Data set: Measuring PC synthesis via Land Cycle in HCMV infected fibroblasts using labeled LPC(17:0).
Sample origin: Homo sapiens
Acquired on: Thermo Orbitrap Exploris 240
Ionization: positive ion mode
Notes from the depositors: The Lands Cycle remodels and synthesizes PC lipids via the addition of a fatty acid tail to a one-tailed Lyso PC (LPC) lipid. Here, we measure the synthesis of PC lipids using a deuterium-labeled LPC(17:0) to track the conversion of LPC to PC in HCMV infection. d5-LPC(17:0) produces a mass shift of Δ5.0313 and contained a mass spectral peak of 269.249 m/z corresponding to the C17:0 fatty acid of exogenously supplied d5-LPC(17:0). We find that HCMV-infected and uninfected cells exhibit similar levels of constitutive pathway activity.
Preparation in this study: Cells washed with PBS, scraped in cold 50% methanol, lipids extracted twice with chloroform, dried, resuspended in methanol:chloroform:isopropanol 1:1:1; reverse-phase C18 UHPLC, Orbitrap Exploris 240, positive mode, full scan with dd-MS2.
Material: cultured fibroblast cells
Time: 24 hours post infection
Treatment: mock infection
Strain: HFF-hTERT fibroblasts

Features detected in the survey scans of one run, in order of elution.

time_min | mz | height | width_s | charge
15.00 | 878.8162 | 7.5e4 | 18 | -
15.08 | 1034.9824 | 6.6e4 | 5 | -
15.08 | 1612.9364 | 5.9e4 | 4 | -
15.13 | 1331.2497 | 2.6e5 | 4 | 1
15.15 | 1415.3423 | 7.1e4 | 3 | 1
15.16 | 209.1172 | 6.3e5 | 44 | -
15.16 | 1648.4477 | 7.1e4 | 3 | 1
15.17 | 1648.9465 | 6.4e4 | 3 | 2
15.20 | 258.2701 | 7.9e4 | 30 | -
15.32 | 1723.9648 | 6.2e4 | 3 | -
15.32 | 1721.9668 | 5.6e4 | 3 | 1
15.39 | 1761.4742 | 6.0e4 | 3 | -
15.41 | 209.1172 | 6.1e5 | 7 | -
15.41 | 1759.9773 | 7.2e4 | 5 | -
15.50 | 1796.9846 | 6.7e4 | 3 | -
15.54 | 1400.3154 | 1.4e5 | 4 | 1
15.54 | 1399.3125 | 1.0e5 | 5 | -
15.58 | 878.8167 | 8.1e4 | 32 | -
15.72 | 497.3815 | 1.1e5 | 236 | -
15.78 | 907.2585 | 5.8e4 | 18 | -
15.91 | 454.2281 | 6.0e4 | 41 | -
16.16 | 209.1172 | 6.6e5 | 49 | -
16.17 | 988.9232 | 6.5e4 | 48 | -
16.33 | 904.8308 | 7.1e4 | 3 | -
16.46 | 675.5528 | 1.2e5 | 551 | -
16.46 | 904.8322 | 7.9e4 | 22 | -
16.57 | 507.3654 | 9.0e4 | 460 | -
16.60 | 490.3890 | 5.7e4 | 92 | -
16.64 | 209.1172 | 7.3e5 | 18 | -
16.65 | 811.7568 | 7.0e4 | 16 | -
16.65 | 665.5691 | 6.0e4 | 135 | -
16.67 | 962.9094 | 7.0e4 | 46 | -
16.67 | 676.5561 | 6.0e4 | 43 | -
16.72 | 209.1171 | 6.9e5 | 7 | -
16.74 | 773.3652 | 5.8e4 | 21 | -
16.78 | 904.8313 | 9.0e4 | 21 | -
16.86 | 962.9087 | 6.0e4 | 20 | -
16.90 | 658.4099 | 7.4e4 | 7 | -
16.90 | 470.2229 | 6.0e4 | 28 | -
16.94 | 209.1172 | 6.6e5 | 20 | -
17.00 | 279.1590 | 1.8e5 | 567 | -
17.09 | 381.1672 | 6.6e5 | 492 | -
17.12 | 707.3546 | 7.9e4 | 14 | -
17.19 | 874.7853 | 7.0e5 | 3 | 1
17.19 | 872.7689 | 7.0e5 | 3 | 1
17.19 | 478.3162 | 6.6e5 | 587 | 1
17.19 | 338.3417 | 6.2e5 | 570 | -
17.19 | 484.2691 | 6.0e5 | 628 | -
17.19 | 423.2142 | 5.9e5 | 581 | -
17.19 | 572.4367 | 5.9e5 | 3 | 1
17.19 | 754.6910 | 5.6e5 | 13 | 1
17.19 | 750.5579 | 5.6e5 | 3 | 1
17.19 | 400.1811 | 5.6e5 | 470 | 1
17.19 | 483.2716 | 5.0e5 | 440 | -
17.19 | 628.5507 | 4.8e5 | 341 | 1
17.19 | 850.7850 | 4.6e5 | 3 | 1
17.19 | 528.4107 | 4.5e5 | 3 | 1
17.19 | 481.4250 | 4.4e5 | 3 | 1
17.19 | 586.4524 | 4.4e5 | 3 | 1
17.19 | 727.6634 | 4.4e5 | 72 | 1
17.19 | 398.3628 | 4.2e5 | 252 | 1
17.19 | 542.4262 | 4.0e5 | 3 | 1
17.19 | 616.4628 | 3.8e5 | 3 | 1
17.19 | 630.4785 | 3.6e5 | 3 | 1
17.19 | 848.7690 | 3.5e5 | 3 | 1
17.19 | 660.4890 | 3.5e5 | 3 | 1
17.19 | 662.6080 | 3.4e5 | 3 | 1
17.19 | 565.5664 | 3.3e5 | 3 | 1
17.19 | 427.1726 | 3.2e5 | 438 | -
17.19 | 537.5353 | 3.1e5 | 3 | -
17.19 | 674.5044 | 3.0e5 | 4 | 1
17.19 | 684.6130 | 2.9e5 | 255 | 1
17.19 | 498.4000 | 2.7e5 | 7 | 1
17.19 | 471.2141 | 2.7e5 | 470 | 1
17.19 | 484.3843 | 2.6e5 | 9 | 1
17.19 | 894.7533 | 2.6e5 | 3 | 1
17.19 | 644.5730 | 2.5e5 | 14 | -
17.19 | 562.4100 | 2.5e5 | 382 | -
17.19 | 526.3162 | 2.5e5 | 425 | 1
17.19 | 366.3730 | 2.4e5 | 3 | -
17.19 | 680.4797 | 2.3e5 | 3 | 1
17.19 | 602.4473 | 2.3e5 | 3 | -
17.19 | 469.2196 | 2.3e5 | 415 | -
17.19 | 274.2740 | 2.2e5 | 433 | -
17.19 | 453.2247 | 2.2e5 | 439 | -
17.19 | 509.4564 | 2.2e5 | 3 | -
17.19 | 558.4210 | 2.2e5 | 5 | 1
17.19 | 712.6443 | 2.1e5 | 184 | 1
17.19 | 251.1641 | 2.1e5 | 402 | -
17.19 | 616.5417 | 2.1e5 | 133 | -
17.19 | 419.2621 | 2.0e5 | 250 | -
17.19 | 358.3679 | 2.0e5 | 3 | -
17.19 | 642.3423 | 1.9e5 | 4 | -
17.19 | 380.3523 | 1.8e5 | 5 | -
17.19 | 704.5145 | 1.8e5 | 3 | 1
17.19 | 932.8627 | 1.6e5 | 3 | -
17.19 | 464.2642 | 1.6e5 | 433 | -
17.19 | 341.3049 | 1.5e5 | 3 | -
17.19 | 646.4733 | 1.5e5 | 3 | -
17.19 | 702.3996 | 1.5e5 | 3 | 1
